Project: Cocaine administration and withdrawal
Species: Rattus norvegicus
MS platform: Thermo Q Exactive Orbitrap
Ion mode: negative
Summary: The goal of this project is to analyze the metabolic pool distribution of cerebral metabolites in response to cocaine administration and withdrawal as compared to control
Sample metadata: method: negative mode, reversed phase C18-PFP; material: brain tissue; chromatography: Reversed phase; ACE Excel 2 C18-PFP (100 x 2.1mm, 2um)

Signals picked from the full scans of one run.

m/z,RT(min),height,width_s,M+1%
621.8,3.72,1.1e4,2,-
993.6,3.72,6.3e3,5,-
879.5,3.74,6.2e3,5,-
257.1,3.75,3.1e4,2,18
283.2,3.75,8.7e3,2,-
905.2,3.76,1.1e4,2,-
362.2,3.76,6.9e3,2,-
751.7,3.76,1.3e4,5,-
601.0,3.76,6.8e3,2,-
241.1,3.77,2.1e4,2,-
641.5,3.77,6.9e3,3,-
642.2,3.77,5.4e3,2,-
801.7,3.77,5.1e3,4,-
872.6,3.78,7.5e3,5,-
984.7,3.78,5.8e3,2,-
973.7,3.79,2.3e4,2,37
929.8,3.80,8.1e3,2,-
664.6,3.80,5.9e3,3,-
820.1,3.81,2.2e4,3,-
780.0,3.81,1.6e4,3,-
969.3,3.81,1.3e4,3,44
491.8,3.81,1.0e4,3,-
610.7,3.82,8.1e3,5,-
764.4,3.82,6.6e3,3,26
665.6,3.83,2.7e4,3,60
887.9,3.84,2.8e4,3,46
532.4,3.84,2.6e4,3,11
657.6,3.84,1.1e4,2,-
809.4,3.84,5.3e3,2,-
698.1,3.85,1.3e4,2,-
698.8,3.85,9.6e3,2,-
931.2,3.85,6.9e3,3,-
439.3,3.85,5.2e3,5,-
281.2,3.85,1.5e4,3,21
601.4,3.85,1.0e4,2,45
249.1,3.85,8.5e3,3,-
494.3,3.85,6.8e3,3,47
988.9,3.85,6.4e3,3,-
988.1,3.86,2.7e4,3,15
364.2,3.86,1.5e4,2,38
